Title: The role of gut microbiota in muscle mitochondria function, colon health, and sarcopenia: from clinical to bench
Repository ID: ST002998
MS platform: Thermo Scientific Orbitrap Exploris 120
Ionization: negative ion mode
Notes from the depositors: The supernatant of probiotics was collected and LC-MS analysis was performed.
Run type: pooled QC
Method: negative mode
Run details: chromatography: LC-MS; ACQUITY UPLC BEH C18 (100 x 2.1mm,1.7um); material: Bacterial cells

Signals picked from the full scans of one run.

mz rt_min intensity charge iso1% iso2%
258.1 2.57 2.1e5 - - -
126.1 2.57 1.5e5 - - -
220.1 2.57 9.3e4 - - -
245.1 2.58 2.3e6 - - -
421.2 2.58 2.2e6 - - -
503.3 2.58 7.9e5 - - -
265.1 2.58 3.1e5 - - -
95.0 2.58 3.1e5 - - -
200.1 2.58 1.5e5 - - -
436.2 2.58 1.3e5 - - -
88.0 2.59 2.5e6 - - -
571.3 2.60 1.9e6 1 48 -
277.1 2.60 1.9e6 - - -
380.2 2.60 1.7e6 - - -
466.2 2.60 1.7e6 - - -
423.2 2.60 1.7e6 - - -
577.3 2.60 1.2e6 1 29 -
512.3 2.60 1.1e6 1 19 -
356.1 2.60 1.1e6 - - -
207.1 2.60 1.0e6 - - -
360.2 2.60 9.6e5 - - -
338.2 2.60 9.4e5 - - -
336.2 2.60 9.1e5 - - -
511.3 2.60 8.1e5 - - -
563.3 2.60 7.9e5 - - -
171.0 2.60 7.0e5 - - -
142.1 2.60 6.8e5 - - -
570.3 2.60 6.6e5 - - -
333.1 2.60 5.8e5 - - -
786.5 2.60 5.5e5 - - -
498.3 2.60 5.1e5 - - -
418.2 2.60 4.9e5 - - -
579.3 2.60 3.9e5 1 30 -
587.3 2.60 3.6e5 - - -
552.3 2.60 3.6e5 - - -
483.3 2.60 3.4e5 - - -
117.0 2.60 3.1e5 - - -
988.5 2.60 3.0e5 - - -
597.3 2.60 2.7e5 - - -
279.1 2.60 2.2e5 - - -
